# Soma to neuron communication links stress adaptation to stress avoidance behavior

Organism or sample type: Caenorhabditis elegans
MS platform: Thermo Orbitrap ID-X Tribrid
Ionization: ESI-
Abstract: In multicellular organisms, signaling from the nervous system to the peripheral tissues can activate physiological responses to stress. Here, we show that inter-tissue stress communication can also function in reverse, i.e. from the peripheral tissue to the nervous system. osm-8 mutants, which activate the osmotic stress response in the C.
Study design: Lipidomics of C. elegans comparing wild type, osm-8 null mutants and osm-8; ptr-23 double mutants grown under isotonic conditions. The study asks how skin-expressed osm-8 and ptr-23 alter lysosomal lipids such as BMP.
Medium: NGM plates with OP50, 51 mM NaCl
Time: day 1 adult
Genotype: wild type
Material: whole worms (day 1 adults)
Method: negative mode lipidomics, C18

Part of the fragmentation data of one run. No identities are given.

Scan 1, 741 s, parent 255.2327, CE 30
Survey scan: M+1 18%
255.1232 <1>, 255.1605 <1>, 255.1969 <12>
255.2324 <100>, 255.2599 <2>, 255.2862 <1>
255.3036 <1>

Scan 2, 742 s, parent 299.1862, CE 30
59.0139 <74>, 87.0088 <46>, 297.0865 <44>
299.1894 <100>

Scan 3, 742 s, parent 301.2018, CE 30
59.0139 <100>, 65.8843 <29>, 87.0089 <55>
91.0563 <29>, 135.0501 <25>, 301.2048 <52>

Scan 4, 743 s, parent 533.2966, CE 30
59.0140 <100>, 97.0660 <77>, 351.3716 <66>
401.7017 <68>

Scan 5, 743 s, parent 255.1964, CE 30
56.9544 <7>, 255.1966 <100>

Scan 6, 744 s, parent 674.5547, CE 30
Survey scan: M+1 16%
72.8766 <100>, 85.6978 <87>, 97.4703 <94>

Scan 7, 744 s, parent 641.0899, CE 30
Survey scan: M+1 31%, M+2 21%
85.9852 <68>, 94.9967 <100>, 223.1862 <81>
543.0518 <69>

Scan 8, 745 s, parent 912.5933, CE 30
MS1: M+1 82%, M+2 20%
141.0168 <100>, 190.0568 <4>, 445.0075 <3>
462.3921 <3>, 589.2413 <3>, 736.9938 <3>

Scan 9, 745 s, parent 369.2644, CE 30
59.0138 <100>, 85.4479 <58>, 93.3520 <65>
100.6758 <66>, 100.6844 <68>, 101.9306 <61>
221.2945 <63>

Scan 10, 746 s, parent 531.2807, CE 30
59.0141 <100>, 60.0819 <38>, 111.8398 <46>
139.0957 <47>, 280.2762 <44>, 391.8349 <47>

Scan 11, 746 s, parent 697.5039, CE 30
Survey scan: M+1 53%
93.6540 <81>, 241.7085 <92>, 536.0526 <100>

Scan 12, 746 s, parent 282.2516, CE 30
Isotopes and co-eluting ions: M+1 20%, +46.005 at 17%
58.6145 <6>, 61.0040 <6>, 111.5508 <7>
166.3286 <7>, 268.6801 <7>, 282.2520 <100>

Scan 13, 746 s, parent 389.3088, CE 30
58.1905 <5>, 59.0138 <100>, 70.8751 <5>
74.4564 <5>, 94.3035 <4>, 94.6171 <5>
121.3872 <4>, 129.3501 <6>, 133.8843 <5>
137.0040 <5>, 270.4091 <5>

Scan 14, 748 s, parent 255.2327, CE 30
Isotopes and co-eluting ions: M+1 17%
87.0086 <1>, 255.2324 <100>

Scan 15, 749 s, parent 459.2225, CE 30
57.0344 <33>, 59.0139 <100>, 83.0799 <31>
113.0602 <31>, 257.1303 <29>, 328.3002 <28>

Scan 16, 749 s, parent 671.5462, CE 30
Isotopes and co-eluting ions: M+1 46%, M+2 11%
71.9706 <81>, 105.8100 <92>, 288.0792 <80>
367.8633 <100>

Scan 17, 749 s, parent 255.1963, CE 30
64.0528 <5>, 255.1973 <100>

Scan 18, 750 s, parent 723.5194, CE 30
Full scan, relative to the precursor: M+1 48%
103.4144 <100>, 113.6097 <88>, 242.4556 <98>
387.8127 <95>

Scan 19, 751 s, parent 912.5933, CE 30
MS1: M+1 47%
141.0169 <100>, 157.1035 <4>, 279.8473 <4>
292.1560 <4>, 525.8801 <4>

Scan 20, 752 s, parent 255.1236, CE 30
255.0867 <1>, 255.1233 <1>, 255.1607 <2>
255.1965 <14>, 255.2322 <100>, 255.2606 <1>

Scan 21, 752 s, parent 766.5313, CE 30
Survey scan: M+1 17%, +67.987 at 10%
258.2324 <21>, 277.2185 <17>, 279.2328 <100>
280.2356 <50>, 281.2494 <17>, 282.2535 <16>
283.2652 <47>, 284.2673 <47>, 285.2723 <33>
301.2177 <41>, 302.2209 <77>, 303.2231 <52>
307.2637 <33>, 308.2683 <27>

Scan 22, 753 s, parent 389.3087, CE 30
59.0137 <100>, 74.2241 <6>, 74.7402 <5>
87.0086 <9>, 97.5071 <6>, 128.4275 <5>
168.2795 <6>, 241.9660 <6>

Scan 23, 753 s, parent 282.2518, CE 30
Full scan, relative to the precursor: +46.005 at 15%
68.9814 <6>, 83.0501 <6>, 233.9191 <6>
282.2522 <100>

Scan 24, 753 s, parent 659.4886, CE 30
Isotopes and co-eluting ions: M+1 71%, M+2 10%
78.9308 <81>, 188.2229 <78>, 418.7948 <81>
484.8179 <100>

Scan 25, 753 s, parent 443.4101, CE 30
59.0139 <55>, 94.0899 <7>, 125.9717 <7>
187.0451 <8>, 295.7661 <8>, 330.9522 <7>
354.2018 <7>, 359.1534 <100>, 360.1580 <12>
379.2489 <7>, 427.2170 <58>

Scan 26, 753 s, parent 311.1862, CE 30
223.2070 <100>

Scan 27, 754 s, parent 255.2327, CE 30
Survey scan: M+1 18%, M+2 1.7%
87.0085 <1>, 255.2323 <100>

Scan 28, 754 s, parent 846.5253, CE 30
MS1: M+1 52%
140.0115 <7>, 196.0382 <4>, 203.1807 <4>
257.2267 <18>, 283.2640 <57>, 284.2663 <3>
301.2173 <100>, 302.2221 <7>, 480.3104 <11>
489.3190 <4>, 581.7727 <4>, 764.5211 <32>

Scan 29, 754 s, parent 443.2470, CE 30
59.0138 <25>, 359.1538 <100>, 427.2151 <49>

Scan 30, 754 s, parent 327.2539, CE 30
59.0139 <65>, 87.0085 <22>, 113.0606 <33>
124.1519 <16>, 327.2560 <100>

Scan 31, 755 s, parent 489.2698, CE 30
59.0139 <100>, 87.0090 <49>, 98.1243 <33>

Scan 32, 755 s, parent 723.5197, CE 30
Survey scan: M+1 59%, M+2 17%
144.4467 <100>, 203.2876 <91>

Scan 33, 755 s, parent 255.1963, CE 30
255.0880 <1>, 255.1245 <1>, 255.1607 <2>
255.1971 <12>, 255.2324 <100>, 255.2595 <1>

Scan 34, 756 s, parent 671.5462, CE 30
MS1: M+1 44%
83.5092 <93>, 248.7603 <95>, 296.5117 <100>

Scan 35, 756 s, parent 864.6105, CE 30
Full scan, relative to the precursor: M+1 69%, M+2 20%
152.9964 <5>, 257.2291 <19>, 283.2656 <7>
301.2174 <100>, 302.2212 <5>, 408.3358 <4>
431.7778 <6>, 488.3509 <6>, 506.3583 <25>
790.5712 <36>, 791.5846 <5>

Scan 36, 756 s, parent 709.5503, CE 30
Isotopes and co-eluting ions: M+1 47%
140.0122 <6>, 241.2173 <38>, 288.2924 <100>
289.2961 <9>, 709.5493 <13>

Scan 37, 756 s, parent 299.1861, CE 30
59.0138 <57>, 87.0087 <33>, 87.9449 <30>
189.0852 <34>, 299.1898 <100>

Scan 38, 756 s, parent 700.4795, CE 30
136.8400 <13>, 207.1510 <11>, 269.2495 <53>
281.2491 <100>, 319.8128 <12>, 417.4592 <11>

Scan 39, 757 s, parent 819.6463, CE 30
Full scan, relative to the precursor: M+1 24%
135.9650 <37>, 241.2185 <46>, 255.2332 <77>
256.2383 <40>, 281.2493 <83>, 282.2531 <100>
295.2631 <48>, 305.2493 <46>, 746.5642 <94>
799.1833 <48>

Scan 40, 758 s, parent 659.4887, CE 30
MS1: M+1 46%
124.8714 <96>, 138.9420 <90>, 145.0505 <81>
234.1852 <100>

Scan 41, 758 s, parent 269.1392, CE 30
225.1494 <98>, 269.1382 <100>

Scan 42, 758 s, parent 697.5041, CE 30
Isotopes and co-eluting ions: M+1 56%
76.3859 <95>, 102.3816 <85>, 102.5123 <85>
102.6672 <85>, 106.9929 <92>, 213.6168 <100>
620.6639 <98>

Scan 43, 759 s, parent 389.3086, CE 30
59.0138 <100>, 67.0479 <5>, 87.0085 <7>
272.9087 <6>

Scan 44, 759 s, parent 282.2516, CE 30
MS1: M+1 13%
84.8968 <6>, 112.9362 <8>, 128.0155 <7>
134.1687 <6>, 262.0975 <6>, 282.2520 <100>

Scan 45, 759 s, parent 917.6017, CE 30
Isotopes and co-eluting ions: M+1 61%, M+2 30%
100.9336 <100>, 115.1381 <10>, 149.8564 <10>
158.9751 <62>, 197.8561 <9>, 206.9770 <10>
499.9080 <10>

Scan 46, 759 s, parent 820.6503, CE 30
190.9866 <16>, 255.2348 <49>, 256.2365 <46>
281.2469 <100>, 282.2522 <97>, 283.2566 <21>
295.2675 <29>, 296.2695 <35>, 345.3666 <19>
630.5505 <22>, 746.5662 <60>

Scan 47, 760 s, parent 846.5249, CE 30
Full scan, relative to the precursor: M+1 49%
121.0540 <3>, 121.1036 <3>, 140.0124 <7>
196.0383 <4>, 257.2268 <17>, 283.2642 <67>
283.3012 <5>, 284.2661 <4>, 301.2172 <100>
302.2219 <7>, 405.8220 <3>, 480.3106 <13>
576.6238 <4>, 764.5226 <28>

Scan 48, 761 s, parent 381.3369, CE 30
68.6746 <18>, 70.0106 <15>, 70.8399 <15>
189.2509 <19>, 351.3046 <20>, 381.3386 <100>

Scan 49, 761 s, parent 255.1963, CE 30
87.0088 <6>, 255.1968 <100>

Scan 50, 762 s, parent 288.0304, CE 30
59.0138 <100>, 185.9618 <4>, 196.2509 <2>
203.9726 <12>, 227.9726 <14>, 228.9807 <4>

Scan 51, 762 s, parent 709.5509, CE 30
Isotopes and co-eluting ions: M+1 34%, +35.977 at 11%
234.9883 <11>, 241.2179 <30>, 288.2925 <100>
554.6595 <9>

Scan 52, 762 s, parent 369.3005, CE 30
59.0138 <100>, 99.0088 <38>, 216.0776 <39>

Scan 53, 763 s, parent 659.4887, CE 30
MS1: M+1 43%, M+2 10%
97.0663 <81>, 98.9132 <71>, 207.1672 <84>
304.9514 <85>, 420.7296 <100>

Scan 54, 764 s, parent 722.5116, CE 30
101.2842 <41>, 102.4162 <39>, 275.2027 <100>
276.2038 <86>

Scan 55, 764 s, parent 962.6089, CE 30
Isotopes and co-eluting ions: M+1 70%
141.0168 <100>, 154.7945 <6>

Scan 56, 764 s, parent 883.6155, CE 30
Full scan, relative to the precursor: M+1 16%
247.7806 <17>, 295.2662 <44>, 296.2691 <46>
297.2724 <23>, 303.2321 <100>, 304.2356 <97>
305.2401 <47>, 809.5822 <27>

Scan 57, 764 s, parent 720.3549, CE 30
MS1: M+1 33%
192.2350 <80>, 259.4124 <91>, 288.7950 <100>
294.6154 <83>, 328.4610 <96>

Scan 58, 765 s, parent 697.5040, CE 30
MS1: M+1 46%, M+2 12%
131.7965 <79>, 138.1394 <88>, 139.7900 <100>
310.6105 <97>, 333.8832 <92>, 502.8781 <93>

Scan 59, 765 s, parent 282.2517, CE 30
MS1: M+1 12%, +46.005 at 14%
59.2339 <6>, 81.9858 <6>, 137.8528 <7>
143.2974 <7>, 282.2517 <100>

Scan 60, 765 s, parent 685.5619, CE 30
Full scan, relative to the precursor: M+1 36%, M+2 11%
86.6815 <91>, 201.9131 <97>, 283.4690 <93>
320.9887 <95>, 629.7639 <100>

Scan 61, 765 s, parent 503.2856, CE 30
59.0139 <100>, 61.9884 <28>, 96.0706 <26>
97.0660 <30>, 102.1246 <25>, 107.9166 <26>
113.0614 <41>, 495.9828 <31>

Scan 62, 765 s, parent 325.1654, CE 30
146.1295 <70>, 325.1661 <100>

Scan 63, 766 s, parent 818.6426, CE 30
168.0439 <9>, 241.2182 <22>, 255.2325 <40>
267.2325 <59>, 267.2657 <4>, 268.2367 <4>
269.2485 <37>, 281.2485 <100>, 282.2530 <7>
295.2642 <63>, 296.2694 <5>, 480.3127 <4>
744.5554 <55>, 745.5604 <10>

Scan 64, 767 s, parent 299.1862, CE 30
59.0140 <100>, 87.0086 <88>, 125.0617 <47>
217.0041 <49>, 221.9533 <43>

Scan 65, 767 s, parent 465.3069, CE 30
53.4074 <27>, 53.6049 <26>, 59.0140 <100>
74.5242 <26>, 167.6941 <27>, 195.5902 <25>
429.3511 <28>

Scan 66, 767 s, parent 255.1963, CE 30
87.0086 <8>, 255.1967 <100>

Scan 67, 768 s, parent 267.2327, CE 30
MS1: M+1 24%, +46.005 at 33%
69.5977 <5>, 267.2333 <100>

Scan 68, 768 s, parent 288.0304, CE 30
59.0138 <100>, 67.0097 <2>, 123.1400 <2>
185.9632 <6>, 203.9727 <14>, 227.9734 <15>
228.9826 <6>

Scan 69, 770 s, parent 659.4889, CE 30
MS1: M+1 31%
93.2974 <94>, 156.3296 <100>, 177.1937 <85>
276.3177 <99>

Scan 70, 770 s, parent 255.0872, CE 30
161.8854 <81>, 255.0867 <100>

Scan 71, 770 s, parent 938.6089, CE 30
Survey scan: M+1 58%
105.6073 <6>, 127.0721 <7>, 141.0167 <100>
526.1841 <7>

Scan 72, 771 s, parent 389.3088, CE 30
59.0138 <100>, 78.7996 <4>, 87.0091 <11>
99.0458 <5>, 106.2787 <4>, 135.7534 <5>
136.5610 <5>, 153.5082 <5>

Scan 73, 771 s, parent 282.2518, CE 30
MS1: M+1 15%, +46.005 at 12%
83.0502 <8>, 175.0961 <8>, 239.1367 <7>
282.2524 <100>

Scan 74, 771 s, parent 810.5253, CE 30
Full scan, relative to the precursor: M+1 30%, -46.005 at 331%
144.8673 <3>, 156.8071 <3>, 186.9214 <2>
267.2332 <5>, 269.2488 <32>, 270.2547 <2>
279.2329 <100>, 280.2359 <6>, 307.2642 <3>
453.1246 <3>, 466.2984 <6>, 728.5259 <22>

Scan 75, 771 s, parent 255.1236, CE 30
87.0085 <100>, 255.1250 <61>

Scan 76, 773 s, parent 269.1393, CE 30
256.7902 <100>

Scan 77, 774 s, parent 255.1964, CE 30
255.1243 <1>, 255.1601 <2>, 255.1966 <14>
255.2323 <100>, 255.2607 <1>

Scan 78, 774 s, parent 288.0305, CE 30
59.0138 <100>, 185.9632 <5>, 203.9725 <14>
227.9731 <15>, 228.9795 <4>

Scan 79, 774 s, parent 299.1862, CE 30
59.0139 <56>, 61.0913 <28>, 87.0088 <43>
113.0606 <38>, 210.0124 <30>, 213.8297 <30>
299.1888 <100>

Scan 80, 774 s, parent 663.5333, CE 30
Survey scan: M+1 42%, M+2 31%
137.1682 <84>, 239.0323 <98>, 519.6172 <100>
529.4515 <100>

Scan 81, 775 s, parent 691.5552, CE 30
140.0119 <8>, 196.0386 <4>, 241.1848 <3>
241.2172 <100>, 242.2207 <71>, 242.2519 <3>
243.2253 <4>, 255.2349 <2>, 269.2486 <63>
269.2859 <3>, 270.2519 <54>, 271.2542 <3>
466.2940 <2>, 467.2964 <4>

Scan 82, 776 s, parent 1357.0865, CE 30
169.0856 <3>, 269.2489 <26>, 279.2330 <100>
280.2370 <8>, 421.0572 <3>, 466.2983 <4>
483.7550 <3>, 641.2708 <3>, 704.0747 <3>
728.5245 <37>, 729.5286 <6>, 903.6371 <3>
1014.8964 <3>, 1340.1799 <3>

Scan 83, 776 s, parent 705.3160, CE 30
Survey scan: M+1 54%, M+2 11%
75.0090 <30>, 214.2249 <20>, 384.9526 <21>
514.2263 <23>, 526.1562 <21>, 561.2029 <100>
629.2657 <80>, 645.2943 <83>, 646.2996 <23>

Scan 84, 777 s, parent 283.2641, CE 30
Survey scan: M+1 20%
239.1668 <1>, 283.2640 <100>

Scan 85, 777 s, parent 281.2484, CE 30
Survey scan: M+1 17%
197.9402 <1>, 281.2484 <100>

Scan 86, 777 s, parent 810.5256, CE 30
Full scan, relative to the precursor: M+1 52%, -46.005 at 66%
140.0120 <4>, 269.2484 <28>, 270.2511 <3>
279.1934 <4>, 279.2330 <100>, 280.2388 <6>
466.2960 <3>, 580.2927 <2>, 728.5236 <21>
729.5292 <3>

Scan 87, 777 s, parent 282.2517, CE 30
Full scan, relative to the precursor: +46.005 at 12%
76.1325 <8>, 88.5999 <7>, 207.8414 <8>
282.2526 <100>

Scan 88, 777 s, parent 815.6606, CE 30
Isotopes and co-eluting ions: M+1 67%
143.0714 <46>, 267.2343 <40>, 281.2489 <100>
282.2518 <58>, 295.2645 <48>

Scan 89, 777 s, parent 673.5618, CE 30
84.6812 <95>, 134.2571 <100>, 262.5120 <96>

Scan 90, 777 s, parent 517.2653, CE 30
59.0139 <100>, 97.0656 <36>, 99.0455 <32>
113.0603 <44>, 167.9038 <27>, 252.2854 <28>
259.2180 <29>, 299.1842 <28>

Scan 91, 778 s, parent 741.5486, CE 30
112.9853 <33>, 119.8335 <4>, 140.0119 <10>
196.0371 <4>, 277.2170 <100>, 278.2203 <89>
279.2317 <8>, 281.2490 <15>, 283.2642 <39>
284.2669 <31>, 391.0340 <5>, 622.6553 <5>
